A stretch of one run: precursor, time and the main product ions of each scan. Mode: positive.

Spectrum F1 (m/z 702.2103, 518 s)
mass=223.0646 | rel=61
mass=225.0445 | rel=38
mass=285.0111 | rel=55
mass=299.0614 | rel=97
mass=355.0685 | rel=100
mass=356.0684 | rel=38
mass=357.0644 | rel=25
mass=359.0263 | rel=81
mass=360.0291 | rel=31
mass=371.0997 | rel=28

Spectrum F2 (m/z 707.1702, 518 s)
mass=223.0600 | rel=8
mass=225.0585 | rel=10
mass=285.0094 | rel=7
mass=299.0630 | rel=11
mass=301.0598 | rel=10
mass=355.0689 | rel=11
mass=356.0706 | rel=12
mass=357.0665 | rel=18
mass=361.0248 | rel=8
mass=707.1704 | rel=100

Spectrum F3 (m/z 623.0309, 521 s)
mass=331.9537 | rel=14
mass=393.9690 | rel=30
mass=413.9769 | rel=17
mass=415.9732 | rel=18
mass=455.9863 | rel=21
mass=475.9945 | rel=25
mass=477.9882 | rel=46
mass=540.0062 | rel=100
mass=558.0179 | rel=35
mass=623.0311 | rel=91

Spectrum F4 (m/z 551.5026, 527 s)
mass=127.1173 | rel=36
mass=193.0778 | rel=42
mass=235.1688 | rel=56
mass=240.2431 | rel=32
mass=259.0744 | rel=33
mass=279.1190 | rel=40
mass=282.2768 | rel=100
mass=296.2615 | rel=74
mass=297.2607 | rel=46
mass=349.2491 | rel=34

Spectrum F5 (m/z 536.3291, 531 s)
mass=147.1173 | rel=8
mass=253.0416 | rel=75
mass=254.0475 | rel=13
mass=282.2802 | rel=28
mass=309.1046 | rel=92
mass=310.1077 | rel=19
mass=327.1120 | rel=8
mass=365.1640 | rel=100
mass=366.1714 | rel=15
mass=421.2287 | rel=15

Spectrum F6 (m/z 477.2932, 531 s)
mass=147.1179 | rel=11
mass=171.0187 | rel=6
mass=177.0138 | rel=5
mass=253.0434 | rel=100
mass=254.0438 | rel=10
mass=271.0504 | rel=6
mass=309.1057 | rel=38
mass=310.1026 | rel=8
mass=365.1616 | rel=19
mass=366.1686 | rel=5

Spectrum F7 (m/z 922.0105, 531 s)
mass=139.0388 | rel=5
mass=145.0926 | rel=5
mass=242.8583 | rel=4
mass=360.7581 | rel=4
mass=441.2851 | rel=5
mass=442.3011 | rel=5
mass=473.1012 | rel=5
mass=499.2740 | rel=12
mass=580.5609 | rel=5
mass=922.0162 | rel=100

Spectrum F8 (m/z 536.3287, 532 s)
mass=147.1186 | rel=7
mass=253.0424 | rel=100
mass=254.0458 | rel=12
mass=271.0539 | rel=7
mass=309.1047 | rel=96
mass=310.1079 | rel=17
mass=327.1155 | rel=6
mass=365.1662 | rel=85
mass=366.1695 | rel=18
mass=421.2280 | rel=10

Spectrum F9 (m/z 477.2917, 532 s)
mass=147.1197 | rel=9
mass=253.0421 | rel=100
mass=254.0458 | rel=14
mass=271.0527 | rel=7
mass=309.1034 | rel=44
mass=310.1087 | rel=7
mass=365.1652 | rel=14
mass=366.1698 | rel=3

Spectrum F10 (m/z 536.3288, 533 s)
mass=147.1178 | rel=6
mass=253.0430 | rel=100
mass=254.0464 | rel=12
mass=271.0519 | rel=6
mass=282.2796 | rel=16
mass=309.1057 | rel=100
mass=310.1068 | rel=16
mass=365.1662 | rel=78
mass=366.1708 | rel=19
mass=421.2270 | rel=11

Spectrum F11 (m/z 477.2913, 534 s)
mass=147.1189 | rel=7
mass=171.0149 | rel=5
mass=251.0466 | rel=3
mass=253.0428 | rel=100
mass=254.0449 | rel=10
mass=271.0533 | rel=8
mass=307.1022 | rel=3
mass=309.1041 | rel=41
mass=310.1103 | rel=5
mass=365.1638 | rel=16

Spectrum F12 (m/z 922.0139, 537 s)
mass=123.0449 | rel=5
mass=175.0999 | rel=6
mass=194.9990 | rel=8
mass=199.1062 | rel=5
mass=388.3379 | rel=7
mass=430.0890 | rel=5
mass=560.0085 | rel=7
mass=679.0851 | rel=5
mass=789.9886 | rel=7
mass=922.0097 | rel=100

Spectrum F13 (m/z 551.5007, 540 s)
mass=95.0898 | rel=74
mass=109.1052 | rel=35
mass=111.0811 | rel=35
mass=182.1222 | rel=35
mass=196.0980 | rel=48
mass=235.0920 | rel=39
mass=270.2712 | rel=35
mass=282.2757 | rel=82
mass=297.2626 | rel=64
mass=298.3453 | rel=100

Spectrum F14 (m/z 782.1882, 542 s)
mass=198.9753 | rel=19
mass=299.0635 | rel=13
mass=301.0570 | rel=18
mass=355.0679 | rel=17
mass=356.0697 | rel=18
mass=357.0647 | rel=25
mass=358.0681 | rel=15
mass=361.0287 | rel=12
mass=565.5099 | rel=13
mass=782.1888 | rel=100

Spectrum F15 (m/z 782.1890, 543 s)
mass=198.9757 | rel=25
mass=299.0602 | rel=16
mass=301.0619 | rel=19
mass=355.0683 | rel=26
mass=356.0758 | rel=21
mass=358.0668 | rel=17
mass=361.0269 | rel=19
mass=565.5422 | rel=17
mass=594.5429 | rel=15
mass=782.1885 | rel=100

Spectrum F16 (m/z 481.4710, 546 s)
mass=198.1844 | rel=5
mass=199.1875 | rel=6
mass=225.2335 | rel=10
mass=226.2167 | rel=100
mass=227.2182 | rel=15
mass=243.2359 | rel=7
mass=254.2500 | rel=7
mass=282.2752 | rel=51
mass=283.2784 | rel=11
mass=299.3008 | rel=10

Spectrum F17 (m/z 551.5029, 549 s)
mass=123.0416 | rel=26
mass=152.0811 | rel=30
mass=240.2290 | rel=29
mass=282.2837 | rel=100
mass=295.2768 | rel=47
mass=296.2576 | rel=41
mass=313.1830 | rel=30
mass=317.0756 | rel=25
mass=359.3230 | rel=26
mass=549.0565 | rel=29

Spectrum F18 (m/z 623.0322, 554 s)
mass=393.9692 | rel=29
mass=413.9758 | rel=16
mass=415.9725 | rel=16
mass=455.9879 | rel=23
mass=475.9909 | rel=20
mass=477.9879 | rel=43
mass=540.0054 | rel=100
mass=541.0054 | rel=17
mass=558.0158 | rel=38
mass=623.0320 | rel=86

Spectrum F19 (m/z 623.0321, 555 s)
mass=331.9527 | rel=13
mass=393.9695 | rel=22
mass=413.9760 | rel=16
mass=415.9726 | rel=16
mass=455.9868 | rel=20
mass=475.9923 | rel=24
mass=477.9882 | rel=38
mass=540.0042 | rel=100
mass=558.0156 | rel=34
mass=623.0308 | rel=82

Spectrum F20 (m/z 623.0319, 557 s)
mass=331.9526 | rel=13
mass=393.9687 | rel=22
mass=413.9779 | rel=15
mass=415.9698 | rel=13
mass=455.9848 | rel=24
mass=475.9939 | rel=22
mass=477.9892 | rel=40
mass=540.0070 | rel=100
mass=558.0162 | rel=32
mass=623.0317 | rel=89

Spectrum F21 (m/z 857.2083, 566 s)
mass=224.0646 | rel=8
mass=225.0573 | rel=8
mass=300.0588 | rel=11
mass=301.0563 | rel=10
mass=357.0660 | rel=12
mass=358.0735 | rel=10
mass=361.0227 | rel=13
mass=855.0817 | rel=8
mass=855.2145 | rel=100
mass=857.2117 | rel=75

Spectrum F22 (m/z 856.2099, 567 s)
mass=223.0672 | rel=14
mass=286.0099 | rel=14
mass=299.0606 | rel=22
mass=301.0586 | rel=14
mass=355.0677 | rel=34
mass=356.0664 | rel=23
mass=357.0656 | rel=38
mass=358.0721 | rel=13
mass=361.0214 | rel=16
mass=856.2087 | rel=100

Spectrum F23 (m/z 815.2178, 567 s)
mass=149.0465 | rel=30
mass=167.0567 | rel=50
mass=225.0405 | rel=47
mass=239.0960 | rel=87
mass=281.0486 | rel=32
mass=285.0092 | rel=29
mass=299.0603 | rel=99
mass=355.0690 | rel=100
mass=356.0761 | rel=33
mass=359.0287 | rel=38

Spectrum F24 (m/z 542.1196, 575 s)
mass=175.1242 | rel=10
mass=209.0760 | rel=11
mass=254.1544 | rel=9
mass=256.2720 | rel=12
mass=283.2818 | rel=11
mass=284.2913 | rel=15
mass=301.0656 | rel=10
mass=302.0621 | rel=10
mass=486.3592 | rel=11
mass=542.1218 | rel=100

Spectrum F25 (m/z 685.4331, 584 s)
mass=111.0159 | rel=8
mass=147.1216 | rel=7
mass=237.1546 | rel=7
mass=249.0753 | rel=8
mass=271.1206 | rel=7
mass=293.1348 | rel=9
mass=428.2449 | rel=8
mass=548.9994 | rel=8
mass=683.5507 | rel=7
mass=685.4385 | rel=100

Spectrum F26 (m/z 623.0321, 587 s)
mass=331.9553 | rel=13
mass=351.9583 | rel=13
mass=393.9718 | rel=24
mass=415.9747 | rel=18
mass=455.9844 | rel=24
mass=475.9921 | rel=26
mass=477.9887 | rel=43
mass=540.0064 | rel=100
mass=558.0179 | rel=32
mass=623.0309 | rel=89

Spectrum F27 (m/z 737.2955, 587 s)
mass=345.1321 | rel=8
mass=346.1407 | rel=5
mass=457.2626 | rel=15
mass=458.2544 | rel=9
mass=565.5183 | rel=30
mass=566.5201 | rel=10
mass=569.3810 | rel=100
mass=570.3766 | rel=35
mass=571.3895 | rel=7
mass=735.5110 | rel=5

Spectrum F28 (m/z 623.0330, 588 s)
mass=393.9671 | rel=35
mass=413.9765 | rel=15
mass=415.9708 | rel=16
mass=455.9878 | rel=24
mass=475.9923 | rel=30
mass=477.9866 | rel=47
mass=540.0045 | rel=97
mass=541.0037 | rel=15
mass=558.0182 | rel=35
mass=623.0330 | rel=100

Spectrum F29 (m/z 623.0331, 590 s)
mass=331.9530 | rel=15
mass=393.9703 | rel=35
mass=413.9735 | rel=14
mass=415.9730 | rel=18
mass=455.9887 | rel=27
mass=475.9915 | rel=30
mass=477.9868 | rel=41
mass=540.0054 | rel=100
mass=558.0161 | rel=35
mass=623.0311 | rel=86

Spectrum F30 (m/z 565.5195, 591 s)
mass=281.2872 | rel=22
mass=282.2775 | rel=100
mass=283.2834 | rel=18
mass=299.3094 | rel=11
mass=309.3199 | rel=21
mass=310.3087 | rel=55
mass=311.3133 | rel=25
mass=327.3396 | rel=14
mass=563.3766 | rel=10
mass=565.5202 | rel=10

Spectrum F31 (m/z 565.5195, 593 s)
mass=109.1059 | rel=8
mass=281.2970 | rel=6
mass=282.2791 | rel=100
mass=283.2856 | rel=15
mass=299.3019 | rel=13
mass=309.3259 | rel=11
mass=310.3088 | rel=84
mass=311.3156 | rel=17
mass=327.3364 | rel=11
mass=328.3326 | rel=4

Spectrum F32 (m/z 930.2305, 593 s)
mass=195.0059 | rel=20
mass=223.0599 | rel=28
mass=299.0610 | rel=26
mass=355.0668 | rel=46
mass=356.0686 | rel=45
mass=357.0682 | rel=50
mass=360.0300 | rel=24
mass=361.0260 | rel=20
mass=431.0883 | rel=19
mass=930.2291 | rel=100

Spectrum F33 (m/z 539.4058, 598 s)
mass=123.0435 | rel=10
mass=175.0111 | rel=7
mass=281.2907 | rel=15
mass=282.2770 | rel=100
mass=283.2821 | rel=19
mass=300.3115 | rel=8
mass=317.1641 | rel=7
mass=357.2013 | rel=9
mass=497.2313 | rel=7
mass=539.4117 | rel=47

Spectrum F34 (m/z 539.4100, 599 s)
mass=125.0842 | rel=11
mass=137.0575 | rel=8
mass=141.0753 | rel=7
mass=223.0884 | rel=7
mass=253.0402 | rel=7
mass=281.2894 | rel=14
mass=282.2805 | rel=100
mass=283.2819 | rel=16
mass=371.2257 | rel=10
mass=539.4048 | rel=29

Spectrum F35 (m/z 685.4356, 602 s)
mass=113.0669 | rel=6
mass=123.0451 | rel=9
mass=165.1879 | rel=5
mass=181.1099 | rel=5
mass=190.9015 | rel=6
mass=211.0987 | rel=8
mass=255.1328 | rel=5
mass=281.1307 | rel=6
mass=683.3689 | rel=6
mass=685.4347 | rel=100

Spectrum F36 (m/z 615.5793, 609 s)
mass=123.0482 | rel=6
mass=131.0733 | rel=4
mass=169.0517 | rel=6
mass=239.0926 | rel=7
mass=253.1394 | rel=5
mass=287.1254 | rel=6
mass=295.1078 | rel=5
mass=356.0675 | rel=4
mass=613.5436 | rel=11
mass=615.5799 | rel=100

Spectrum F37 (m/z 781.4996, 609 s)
mass=135.0992 | rel=8
mass=198.9744 | rel=100
mass=200.9834 | rel=11
mass=209.0810 | rel=9
mass=216.9840 | rel=11
mass=323.1542 | rel=9
mass=553.4146 | rel=12
mass=565.5203 | rel=26
mass=593.5472 | rel=8
mass=781.5071 | rel=42

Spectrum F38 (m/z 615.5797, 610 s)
mass=139.0727 | rel=3
mass=221.1154 | rel=3
mass=223.0905 | rel=4
mass=229.0038 | rel=3
mass=309.1873 | rel=3
mass=323.1667 | rel=3
mass=355.0659 | rel=4
mass=357.0644 | rel=6
mass=613.5447 | rel=11
mass=615.5768 | rel=100

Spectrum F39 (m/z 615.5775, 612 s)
mass=123.0400 | rel=4
mass=139.0911 | rel=2
mass=174.0099 | rel=2
mass=253.1057 | rel=2
mass=279.1244 | rel=3
mass=351.1858 | rel=2
mass=553.4409 | rel=2
mass=612.9053 | rel=2
mass=613.5591 | rel=6
mass=615.5781 | rel=100

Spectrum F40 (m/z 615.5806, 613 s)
mass=137.0627 | rel=4
mass=139.0853 | rel=2
mass=183.0604 | rel=2
mass=197.1883 | rel=2
mass=311.1705 | rel=2
mass=312.9304 | rel=2
mass=327.1200 | rel=3
mass=539.2783 | rel=2
mass=613.5531 | rel=3
mass=615.5779 | rel=100

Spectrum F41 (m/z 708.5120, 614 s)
mass=439.2001 | rel=20
mass=495.2636 | rel=100
mass=496.2683 | rel=36
mass=551.3293 | rel=92
mass=552.3330 | rel=27
mass=553.3365 | rel=9
mass=607.3867 | rel=77
mass=608.3919 | rel=38
mass=663.4541 | rel=43
mass=664.4543 | rel=26

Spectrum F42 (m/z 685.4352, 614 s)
mass=685.4349 | rel=100

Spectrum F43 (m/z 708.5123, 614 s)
mass=439.2025 | rel=17
mass=495.2660 | rel=100
mass=496.2697 | rel=32
mass=497.2725 | rel=7
mass=551.3270 | rel=96
mass=552.3318 | rel=35
mass=607.3912 | rel=70
mass=608.3953 | rel=33
mass=663.4506 | rel=33
mass=664.4531 | rel=12

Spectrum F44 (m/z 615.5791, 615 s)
mass=126.0967 | rel=3
mass=156.9957 | rel=3
mass=209.0804 | rel=6
mass=235.1295 | rel=5
mass=329.0819 | rel=3
mass=350.3221 | rel=4
mass=372.9983 | rel=3
mass=433.0115 | rel=3
mass=613.5352 | rel=5
mass=615.5764 | rel=100

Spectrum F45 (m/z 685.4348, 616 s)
mass=685.2520 | rel=1
mass=685.4341 | rel=100

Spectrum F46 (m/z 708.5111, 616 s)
mass=439.2032 | rel=19
mass=495.2641 | rel=100
mass=496.2682 | rel=30
mass=551.3274 | rel=96
mass=552.3298 | rel=35
mass=607.3898 | rel=71
mass=608.3913 | rel=32
mass=609.3940 | rel=6
mass=663.4504 | rel=46
mass=664.4570 | rel=19

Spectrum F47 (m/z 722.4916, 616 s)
mass=439.2015 | rel=8
mass=495.2653 | rel=39
mass=496.2671 | rel=12
mass=551.3268 | rel=39
mass=552.3310 | rel=15
mass=607.3914 | rel=27
mass=608.3945 | rel=13
mass=663.4523 | rel=14
mass=664.4589 | rel=7
mass=685.4361 | rel=100

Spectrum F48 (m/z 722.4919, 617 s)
mass=439.2017 | rel=8
mass=495.2653 | rel=36
mass=496.2726 | rel=8
mass=551.3284 | rel=33
mass=552.3317 | rel=13
mass=607.3936 | rel=22
mass=608.3949 | rel=7
mass=663.4534 | rel=8
mass=685.4352 | rel=100
mass=686.4360 | rel=5

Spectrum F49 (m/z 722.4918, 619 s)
mass=439.2006 | rel=9
mass=495.2646 | rel=29
mass=496.2679 | rel=10
mass=551.3276 | rel=30
mass=552.3334 | rel=11
mass=607.3890 | rel=15
mass=608.3915 | rel=6
mass=663.4496 | rel=10
mass=685.4353 | rel=100
mass=686.4423 | rel=6

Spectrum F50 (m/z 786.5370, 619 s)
mass=124.0890 | rel=100
mass=125.0887 | rel=22
mass=176.0790 | rel=7
mass=195.0042 | rel=80
mass=198.9735 | rel=14
mass=252.1273 | rel=8
mass=551.3310 | rel=14
mass=565.5243 | rel=12
mass=607.3895 | rel=12
mass=782.4895 | rel=8

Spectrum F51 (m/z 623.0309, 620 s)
mass=289.9431 | rel=18
mass=331.9532 | rel=28
mass=393.9637 | rel=29
mass=415.9641 | rel=15
mass=475.9916 | rel=25
mass=477.9912 | rel=60
mass=540.0068 | rel=100
mass=541.0057 | rel=23
mass=558.0226 | rel=33
mass=623.0307 | rel=63

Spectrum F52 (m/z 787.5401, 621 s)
mass=121.1104 | rel=9
mass=122.0981 | rel=9
mass=124.0642 | rel=9
mass=124.0887 | rel=100
mass=125.0894 | rel=17
mass=130.1017 | rel=10
mass=195.0022 | rel=78
mass=199.9649 | rel=8
mass=608.3940 | rel=8
mass=783.5318 | rel=8

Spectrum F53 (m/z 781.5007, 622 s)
mass=198.9733 | rel=100
mass=216.9854 | rel=8
mass=281.0979 | rel=6
mass=305.1774 | rel=6
mass=437.1969 | rel=8
mass=495.2728 | rel=7
mass=565.5242 | rel=15
mass=566.5101 | rel=9
mass=587.5431 | rel=7
mass=781.5015 | rel=66

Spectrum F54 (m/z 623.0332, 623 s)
mass=289.9437 | rel=15
mass=331.9543 | rel=12
mass=393.9669 | rel=25
mass=455.9763 | rel=14
mass=475.9910 | rel=15
mass=477.9905 | rel=26
mass=540.0029 | rel=100
mass=541.0060 | rel=13
mass=558.0185 | rel=33
mass=623.0312 | rel=70

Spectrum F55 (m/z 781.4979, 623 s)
mass=198.9751 | rel=100
mass=216.9913 | rel=12
mass=291.1633 | rel=6
mass=325.1208 | rel=6
mass=425.2084 | rel=9
mass=443.1940 | rel=6
mass=489.2625 | rel=12
mass=517.3123 | rel=7
mass=565.5173 | rel=11
mass=781.4961 | rel=49

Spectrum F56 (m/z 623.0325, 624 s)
mass=393.9704 | rel=19
mass=413.9654 | rel=16
mass=455.9834 | rel=24
mass=475.9875 | rel=26
mass=477.9866 | rel=21
mass=478.9617 | rel=11
mass=540.0028 | rel=77
mass=540.9996 | rel=11
mass=558.0220 | rel=34
mass=623.0306 | rel=100

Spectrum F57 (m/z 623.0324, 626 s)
mass=292.9204 | rel=17
mass=331.9520 | rel=18
mass=393.9713 | rel=25
mass=455.9840 | rel=22
mass=476.0006 | rel=26
mass=477.9880 | rel=43
mass=540.0046 | rel=100
mass=558.0154 | rel=27
mass=560.5215 | rel=25
mass=623.0338 | rel=73

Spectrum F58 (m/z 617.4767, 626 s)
mass=559.4329 | rel=4
mass=559.5151 | rel=100
mass=560.5173 | rel=36
mass=561.5273 | rel=8
mass=615.5731 | rel=11

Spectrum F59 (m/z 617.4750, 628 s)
mass=559.4026 | rel=4
mass=559.5152 | rel=100
mass=560.5182 | rel=23
mass=561.5192 | rel=6
mass=615.5824 | rel=8

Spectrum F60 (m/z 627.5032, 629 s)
mass=107.0698 | rel=5
mass=173.0161 | rel=4
mass=246.1005 | rel=5
mass=301.1134 | rel=5
mass=321.1763 | rel=5
mass=340.3228 | rel=5
mass=559.5165 | rel=100
mass=560.5168 | rel=49
mass=561.5167 | rel=13
mass=624.0411 | rel=6

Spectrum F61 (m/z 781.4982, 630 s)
mass=198.9751 | rel=100
mass=216.9909 | rel=14
mass=337.1545 | rel=8
mass=489.2477 | rel=9
mass=559.5162 | rel=22
mass=560.5157 | rel=20
mass=565.4733 | rel=8
mass=565.5189 | rel=9
mass=707.4564 | rel=9
mass=781.4963 | rel=79

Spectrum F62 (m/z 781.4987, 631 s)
mass=198.9358 | rel=7
mass=198.9754 | rel=100
mass=216.9970 | rel=6
mass=273.0632 | rel=5
mass=334.1482 | rel=5
mass=497.2392 | rel=5
mass=515.2309 | rel=5
mass=559.5227 | rel=17
mass=565.5222 | rel=18
mass=781.4998 | rel=36

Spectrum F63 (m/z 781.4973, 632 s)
mass=123.0420 | rel=7
mass=176.0643 | rel=6
mass=198.9759 | rel=100
mass=216.9846 | rel=19
mass=479.1886 | rel=6
mass=497.2194 | rel=8
mass=560.5002 | rel=6
mass=565.5096 | rel=9
mass=566.5110 | rel=6
mass=781.5067 | rel=54

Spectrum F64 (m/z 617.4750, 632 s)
mass=158.9631 | rel=11
mass=247.9081 | rel=7
mass=329.1337 | rel=7
mass=367.0665 | rel=7
mass=383.8188 | rel=9
mass=559.5188 | rel=100
mass=560.5185 | rel=51
mass=561.5245 | rel=13
mass=615.4974 | rel=9
mass=615.5790 | rel=30

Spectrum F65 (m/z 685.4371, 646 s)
mass=122.9808 | rel=3
mass=149.1064 | rel=4
mass=162.1049 | rel=4
mass=175.0336 | rel=5
mass=237.1080 | rel=4
mass=251.1299 | rel=7
mass=269.0045 | rel=4
mass=355.1575 | rel=4
mass=359.0236 | rel=5
mass=685.4333 | rel=100

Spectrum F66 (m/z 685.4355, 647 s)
mass=209.0782 | rel=4
mass=277.1382 | rel=4
mass=279.1555 | rel=4
mass=302.1408 | rel=4
mass=316.0874 | rel=6
mass=360.0285 | rel=6
mass=375.0407 | rel=4
mass=619.5361 | rel=5
mass=639.6064 | rel=4
mass=685.4348 | rel=100

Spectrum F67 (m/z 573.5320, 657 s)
mass=165.0511 | rel=6
mass=189.0459 | rel=5
mass=191.1045 | rel=5
mass=197.0878 | rel=7
mass=241.1221 | rel=5
mass=245.0839 | rel=5
mass=267.1408 | rel=7
mass=353.0222 | rel=5
mass=517.4198 | rel=6
mass=573.5351 | rel=100

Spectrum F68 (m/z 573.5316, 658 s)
mass=156.9468 | rel=9
mass=185.0124 | rel=7
mass=197.0784 | rel=10
mass=201.0242 | rel=7
mass=219.0219 | rel=7
mass=290.0833 | rel=8
mass=351.2219 | rel=7
mass=361.2693 | rel=7
mass=513.2347 | rel=9
mass=573.5322 | rel=100

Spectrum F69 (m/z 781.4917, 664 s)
mass=181.0909 | rel=12
mass=198.9248 | rel=11
mass=198.9733 | rel=100
mass=216.9888 | rel=17
mass=226.9493 | rel=19
mass=235.1290 | rel=7
mass=300.2586 | rel=8
mass=465.2404 | rel=11
mass=565.5116 | rel=11
mass=781.4977 | rel=69

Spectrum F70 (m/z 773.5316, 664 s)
mass=158.9645 | rel=9
mass=177.0570 | rel=7
mass=177.0889 | rel=6
mass=195.0009 | rel=100
mass=196.0087 | rel=23
mass=209.0358 | rel=7
mass=221.0694 | rel=7
mass=231.0612 | rel=8
mass=279.1544 | rel=9
mass=579.5319 | rel=10

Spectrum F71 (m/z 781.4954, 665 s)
mass=198.9766 | rel=100
mass=211.1066 | rel=7
mass=216.9890 | rel=12
mass=266.1082 | rel=6
mass=310.0030 | rel=7
mass=329.0298 | rel=8
mass=329.2442 | rel=7
mass=333.2110 | rel=7
mass=437.1945 | rel=8
mass=781.4916 | rel=60

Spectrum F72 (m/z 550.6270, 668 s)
mass=173.0189 | rel=6
mass=193.0755 | rel=5
mass=205.0388 | rel=5
mass=209.0845 | rel=7
mass=245.1098 | rel=5
mass=265.1805 | rel=7
mass=268.2632 | rel=8
mass=279.1523 | rel=9
mass=315.1865 | rel=9
mass=550.6257 | rel=100

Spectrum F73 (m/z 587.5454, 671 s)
mass=143.0474 | rel=6
mass=176.0657 | rel=7
mass=184.9832 | rel=7
mass=226.9494 | rel=8
mass=231.0664 | rel=8
mass=237.1074 | rel=8
mass=247.0882 | rel=8
mass=287.9427 | rel=7
mass=585.5289 | rel=13
mass=587.5467 | rel=100

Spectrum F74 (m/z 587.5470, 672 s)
mass=135.0825 | rel=7
mass=163.1107 | rel=9
mass=200.9581 | rel=6
mass=237.1084 | rel=8
mass=277.1068 | rel=5
mass=317.0955 | rel=6
mass=381.1956 | rel=6
mass=419.0792 | rel=6
mass=585.5242 | rel=13
mass=587.5459 | rel=100

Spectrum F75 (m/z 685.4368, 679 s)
mass=115.9646 | rel=5
mass=182.9611 | rel=6
mass=209.0810 | rel=7
mass=226.9507 | rel=5
mass=237.1133 | rel=9
mass=291.2233 | rel=5
mass=324.1500 | rel=5
mass=615.5804 | rel=6
mass=683.6087 | rel=5
mass=685.4346 | rel=100

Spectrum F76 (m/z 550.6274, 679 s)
mass=132.9902 | rel=9
mass=141.9472 | rel=7
mass=176.0586 | rel=7
mass=181.0491 | rel=7
mass=208.0403 | rel=8
mass=217.1304 | rel=10
mass=235.0231 | rel=7
mass=291.1571 | rel=9
mass=296.3296 | rel=7
mass=550.6271 | rel=100

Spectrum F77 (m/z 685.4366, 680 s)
mass=141.0904 | rel=7
mass=176.0734 | rel=7
mass=207.0000 | rel=6
mass=211.0644 | rel=6
mass=252.0419 | rel=7
mass=304.0827 | rel=6
mass=311.1468 | rel=9
mass=315.1529 | rel=6
mass=619.5237 | rel=9
mass=685.4348 | rel=100

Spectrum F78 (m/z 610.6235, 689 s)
mass=281.2927 | rel=15
mass=282.2787 | rel=100
mass=283.2783 | rel=22
mass=299.3034 | rel=44
mass=309.3252 | rel=13
mass=310.2616 | rel=9
mass=310.3081 | rel=73
mass=311.3139 | rel=20
mass=327.3382 | rel=40
mass=328.3425 | rel=8

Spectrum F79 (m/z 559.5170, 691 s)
mass=154.9642 | rel=5
mass=212.1082 | rel=5
mass=215.0338 | rel=6
mass=256.2760 | rel=4
mass=305.1628 | rel=5
mass=311.1685 | rel=6
mass=311.3154 | rel=7
mass=439.1454 | rel=6
mass=557.4399 | rel=7
mass=559.5176 | rel=100

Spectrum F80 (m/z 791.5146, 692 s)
mass=158.9680 | rel=30
mass=195.0053 | rel=9
mass=198.9655 | rel=7
mass=226.9517 | rel=22
mass=230.1068 | rel=7
mass=302.9735 | rel=5
mass=329.1670 | rel=5
mass=587.5495 | rel=100
mass=588.5530 | rel=49
mass=789.6537 | rel=6

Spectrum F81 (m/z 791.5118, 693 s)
mass=158.9639 | rel=18
mass=181.0771 | rel=4
mass=195.0070 | rel=5
mass=198.9753 | rel=9
mass=226.9502 | rel=17
mass=231.1086 | rel=3
mass=514.4073 | rel=4
mass=587.5496 | rel=100
mass=588.5521 | rel=26
mass=589.5477 | rel=4

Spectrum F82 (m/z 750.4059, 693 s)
mass=226.9547 | rel=4
mass=293.1366 | rel=4
mass=587.5356 | rel=7
mass=588.5458 | rel=4
mass=695.3775 | rel=5
mass=709.2578 | rel=4
mass=709.3858 | rel=100
mass=710.3827 | rel=39
mass=711.3826 | rel=45
mass=712.3790 | rel=12

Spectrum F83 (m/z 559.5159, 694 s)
mass=140.0652 | rel=3
mass=170.9551 | rel=4
mass=181.0902 | rel=4
mass=195.0644 | rel=3
mass=196.9923 | rel=4
mass=329.1644 | rel=3
mass=393.1388 | rel=5
mass=443.2170 | rel=4
mass=557.4788 | rel=4
mass=559.5137 | rel=100

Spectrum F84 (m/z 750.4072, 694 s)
mass=195.0076 | rel=8
mass=247.0950 | rel=5
mass=587.5450 | rel=4
mass=615.5646 | rel=4
mass=693.3270 | rel=4
mass=709.3800 | rel=100
mass=710.3846 | rel=54
mass=711.3762 | rel=52
mass=712.2706 | rel=5
mass=712.3826 | rel=20

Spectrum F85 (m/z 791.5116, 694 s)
mass=145.0265 | rel=5
mass=158.9642 | rel=33
mass=195.0035 | rel=13
mass=198.9721 | rel=18
mass=226.9487 | rel=32
mass=271.0485 | rel=6
mass=285.0876 | rel=5
mass=587.5488 | rel=100
mass=588.5494 | rel=42
mass=589.5655 | rel=8

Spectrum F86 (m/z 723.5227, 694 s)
mass=148.0530 | rel=3
mass=156.9510 | rel=5
mass=176.0670 | rel=4
mass=223.0580 | rel=4
mass=587.5493 | rel=100
mass=588.4781 | rel=3
mass=588.5585 | rel=37
mass=589.5659 | rel=7
mass=590.5607 | rel=4
mass=685.4403 | rel=22

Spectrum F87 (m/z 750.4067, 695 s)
mass=158.9692 | rel=5
mass=181.0926 | rel=5
mass=197.0861 | rel=5
mass=565.5280 | rel=6
mass=587.5712 | rel=5
mass=615.5901 | rel=5
mass=709.3783 | rel=100
mass=710.3815 | rel=42
mass=711.3771 | rel=40
mass=712.3823 | rel=11

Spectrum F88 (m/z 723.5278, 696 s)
mass=189.0523 | rel=5
mass=217.1268 | rel=5
mass=587.4366 | rel=6
mass=587.5457 | rel=100
mass=588.5460 | rel=31
mass=685.4255 | rel=19
mass=686.4214 | rel=7
mass=686.4556 | rel=5
mass=721.3896 | rel=5
mass=721.4681 | rel=5

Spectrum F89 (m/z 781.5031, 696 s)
mass=198.9495 | rel=10
mass=198.9779 | rel=100
mass=205.0494 | rel=12
mass=216.9864 | rel=9
mass=291.1742 | rel=6
mass=315.2279 | rel=8
mass=565.5452 | rel=10
mass=587.5415 | rel=15
mass=588.5537 | rel=13
mass=781.4938 | rel=43

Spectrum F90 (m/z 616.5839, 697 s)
mass=122.9389 | rel=15
mass=153.0566 | rel=27
mass=206.0510 | rel=15
mass=217.0484 | rel=16
mass=231.0463 | rel=15
mass=282.2832 | rel=16
mass=291.1945 | rel=17
mass=355.2389 | rel=16
mass=360.2245 | rel=17
mass=616.5784 | rel=100

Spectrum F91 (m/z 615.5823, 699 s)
mass=101.0640 | rel=4
mass=120.0540 | rel=3
mass=181.0838 | rel=5
mass=238.9875 | rel=4
mass=282.2958 | rel=4
mass=283.2861 | rel=5
mass=310.3232 | rel=5
mass=323.1877 | rel=3
mass=415.0404 | rel=4
mass=615.5801 | rel=100

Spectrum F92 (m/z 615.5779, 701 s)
mass=150.0092 | rel=6
mass=175.0351 | rel=9
mass=226.9508 | rel=8
mass=233.1124 | rel=9
mass=243.9458 | rel=7
mass=281.0145 | rel=6
mass=309.1567 | rel=9
mass=555.1761 | rel=6
mass=613.5794 | rel=14
mass=615.5832 | rel=100

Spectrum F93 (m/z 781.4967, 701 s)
mass=176.9957 | rel=10
mass=198.9744 | rel=100
mass=216.9876 | rel=10
mass=218.0006 | rel=7
mass=287.1917 | rel=10
mass=329.2467 | rel=8
mass=437.2036 | rel=8
mass=565.5175 | rel=9
mass=608.0344 | rel=7
mass=781.4918 | rel=47

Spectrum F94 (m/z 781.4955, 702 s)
mass=176.0719 | rel=10
mass=198.9771 | rel=100
mass=199.9740 | rel=8
mass=209.1023 | rel=7
mass=226.9499 | rel=8
mass=323.0663 | rel=7
mass=329.2471 | rel=7
mass=377.1561 | rel=8
mass=565.5308 | rel=10
mass=781.4952 | rel=53

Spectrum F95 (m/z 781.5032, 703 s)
mass=172.9973 | rel=7
mass=198.9752 | rel=100
mass=216.9852 | rel=27
mass=235.0108 | rel=8
mass=301.2066 | rel=7
mass=325.0976 | rel=7
mass=343.1863 | rel=7
mass=457.1442 | rel=8
mass=587.5435 | rel=10
mass=781.4959 | rel=65

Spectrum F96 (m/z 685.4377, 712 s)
mass=158.9669 | rel=8
mass=181.0869 | rel=9
mass=195.0737 | rel=7
mass=209.0832 | rel=12
mass=218.0776 | rel=7
mass=237.0758 | rel=6
mass=255.1307 | rel=8
mass=343.2214 | rel=9
mass=615.5893 | rel=7
mass=685.4314 | rel=100

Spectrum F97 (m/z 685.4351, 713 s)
mass=95.0869 | rel=8
mass=158.9681 | rel=6
mass=184.9730 | rel=9
mass=221.1068 | rel=6
mass=243.0184 | rel=10
mass=323.1540 | rel=6
mass=343.2255 | rel=7
mass=379.2173 | rel=7
mass=415.1091 | rel=7
mass=685.4379 | rel=100

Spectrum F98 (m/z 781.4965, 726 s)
mass=158.9669 | rel=4
mass=163.0817 | rel=5
mass=198.9735 | rel=100
mass=216.9842 | rel=8
mass=311.1422 | rel=4
mass=475.2558 | rel=4
mass=497.2302 | rel=4
mass=566.5249 | rel=5
mass=587.5469 | rel=6
mass=781.4954 | rel=44

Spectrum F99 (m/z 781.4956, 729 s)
mass=95.0920 | rel=6
mass=176.9994 | rel=6
mass=198.9749 | rel=100
mass=216.9914 | rel=8
mass=475.2370 | rel=9
mass=489.2592 | rel=6
mass=539.2805 | rel=6
mass=565.5207 | rel=11
mass=566.5205 | rel=6
mass=781.5010 | rel=72

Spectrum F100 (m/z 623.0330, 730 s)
mass=331.9484 | rel=14
mass=351.9569 | rel=10
mass=393.9684 | rel=28
mass=413.9722 | rel=20
mass=455.9871 | rel=21
mass=475.9893 | rel=12
mass=477.9885 | rel=47
mass=540.0052 | rel=100
mass=558.0151 | rel=26
mass=623.0317 | rel=76

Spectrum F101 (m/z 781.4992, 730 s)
mass=198.9739 | rel=100
mass=216.9806 | rel=9
mass=371.1292 | rel=3
mass=448.9834 | rel=3
mass=490.2735 | rel=4
mass=497.2243 | rel=11
mass=539.2694 | rel=4
mass=565.5078 | rel=6
mass=594.5505 | rel=4
mass=781.5016 | rel=61

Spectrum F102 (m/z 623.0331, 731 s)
mass=331.9527 | rel=17
mass=393.9681 | rel=24
mass=413.9747 | rel=13
mass=415.9698 | rel=18
mass=455.9906 | rel=18
mass=475.9907 | rel=19
mass=477.9877 | rel=52
mass=540.0047 | rel=100
mass=558.0133 | rel=31
mass=623.0324 | rel=93

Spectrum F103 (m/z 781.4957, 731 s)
mass=198.9363 | rel=3
mass=198.9746 | rel=100
mass=216.9176 | rel=8
mass=216.9876 | rel=8
mass=226.9613 | rel=5
mass=315.2264 | rel=3
mass=497.2207 | rel=3
mass=507.7964 | rel=3
mass=607.5566 | rel=3
mass=781.4969 | rel=66

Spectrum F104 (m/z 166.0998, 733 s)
mass=107.0499 | rel=5
mass=123.0976 | rel=8
mass=124.0886 | rel=100
mass=125.0784 | rel=5
mass=125.0940 | rel=7
mass=148.0853 | rel=17
mass=149.0829 | rel=12
mass=149.1058 | rel=6
mass=164.0420 | rel=4
mass=164.0913 | rel=4

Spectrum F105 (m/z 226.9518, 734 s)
mass=123.0814 | rel=10
mass=126.0944 | rel=8
mass=144.0838 | rel=12
mass=148.0867 | rel=14
mass=162.9943 | rel=15
mass=171.0828 | rel=7
mass=184.2046 | rel=100
mass=185.1900 | rel=9
mass=187.1066 | rel=8
mass=188.1133 | rel=11

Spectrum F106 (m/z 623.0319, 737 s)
mass=269.9369 | rel=13
mass=331.9539 | rel=13
mass=393.9703 | rel=31
mass=413.9771 | rel=14
mass=455.9862 | rel=20
mass=475.9956 | rel=19
mass=477.9886 | rel=43
mass=540.0069 | rel=100
mass=558.0179 | rel=30
mass=623.0323 | rel=71

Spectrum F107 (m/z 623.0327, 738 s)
mass=331.9548 | rel=12
mass=393.9705 | rel=23
mass=413.9771 | rel=16
mass=415.9726 | rel=17
mass=455.9854 | rel=25
mass=475.9934 | rel=27
mass=477.9889 | rel=44
mass=540.0068 | rel=100
mass=558.0162 | rel=37
mass=623.0332 | rel=90

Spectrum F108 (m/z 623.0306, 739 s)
mass=331.9522 | rel=13
mass=393.9687 | rel=22
mass=413.9752 | rel=18
mass=415.9704 | rel=13
mass=455.9857 | rel=19
mass=475.9930 | rel=21
mass=477.9888 | rel=41
mass=540.0049 | rel=100
mass=558.0138 | rel=36
mass=623.0330 | rel=82

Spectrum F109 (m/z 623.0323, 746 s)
mass=331.9537 | rel=14
mass=393.9702 | rel=25
mass=413.9756 | rel=18
mass=415.9706 | rel=17
mass=455.9893 | rel=20
mass=475.9929 | rel=26
mass=477.9893 | rel=41
mass=540.0069 | rel=100
mass=558.0164 | rel=32
mass=623.0335 | rel=83

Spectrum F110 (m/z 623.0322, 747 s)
mass=331.9535 | rel=12
mass=393.9698 | rel=22
mass=413.9784 | rel=14
mass=415.9730 | rel=15
mass=455.9883 | rel=19
mass=475.9938 | rel=21
mass=477.9887 | rel=40
mass=540.0059 | rel=100
mass=558.0159 | rel=37
mass=623.0333 | rel=84

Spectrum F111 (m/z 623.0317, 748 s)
mass=331.9522 | rel=13
mass=393.9687 | rel=28
mass=413.9764 | rel=16
mass=415.9717 | rel=14
mass=455.9863 | rel=20
mass=475.9927 | rel=24
mass=477.9888 | rel=44
mass=540.0060 | rel=100
mass=558.0168 | rel=32
mass=623.0322 | rel=93

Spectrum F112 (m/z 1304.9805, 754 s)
mass=582.0131 | rel=12
mass=602.0240 | rel=11
mass=681.9565 | rel=18
mass=683.9524 | rel=38
mass=685.9545 | rel=13
mass=701.9615 | rel=100
mass=702.9630 | rel=18
mass=703.9623 | rel=53
mass=711.9601 | rel=13
mass=713.9519 | rel=8

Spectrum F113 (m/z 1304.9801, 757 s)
mass=582.0154 | rel=11
mass=681.9560 | rel=10
mass=683.9534 | rel=33
mass=685.9489 | rel=15
mass=701.9641 | rel=100
mass=702.9649 | rel=12
mass=703.9587 | rel=47
mass=704.9684 | rel=6
mass=711.9592 | rel=17
mass=713.9531 | rel=7

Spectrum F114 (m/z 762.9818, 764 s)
mass=477.9933 | rel=22
mass=540.0037 | rel=50
mass=598.0110 | rel=30
mass=602.0227 | rel=56
mass=622.0237 | rel=21
mass=677.9630 | rel=100
mass=693.9526 | rel=23
mass=695.9742 | rel=43
mass=721.9537 | rel=67
mass=739.9692 | rel=65

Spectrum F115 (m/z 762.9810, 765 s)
mass=540.0081 | rel=26
mass=598.0053 | rel=18
mass=602.0260 | rel=63
mass=622.0186 | rel=21
mass=677.9694 | rel=100
mass=678.9714 | rel=15
mass=693.9672 | rel=15
mass=695.9720 | rel=73
mass=721.9570 | rel=71
mass=739.9638 | rel=52

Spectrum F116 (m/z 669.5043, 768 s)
mass=226.9026 | rel=3
mass=540.0125 | rel=6
mass=582.0164 | rel=4
mass=602.0279 | rel=10
mass=621.9599 | rel=8
mass=622.0287 | rel=100
mass=623.0300 | rel=15
mass=624.0381 | rel=4

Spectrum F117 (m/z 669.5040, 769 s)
mass=302.7885 | rel=3
mass=540.0050 | rel=11
mass=602.0192 | rel=14
mass=603.0226 | rel=5
mass=622.0307 | rel=100
mass=623.0272 | rel=21

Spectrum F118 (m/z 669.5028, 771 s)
mass=520.0010 | rel=3
mass=540.0110 | rel=7
mass=541.0201 | rel=3
mass=562.0066 | rel=4
mass=602.0283 | rel=11
mass=622.0294 | rel=100
mass=623.0281 | rel=17
mass=624.0452 | rel=3
mass=649.0084 | rel=3

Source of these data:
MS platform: maXis
Study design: Bacillus subtilis EA-CB0015 morphotype strains (ML, S, T, and the combined MLDT) were compared with the wild type. Intracellular and extracellular methanol-water extracts were profiled by LC-MS/MS to see how metabolite profiles differ between morphotypes.
Run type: blank
Data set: Morphotypes of Bacillus subtilis EA-CB0015
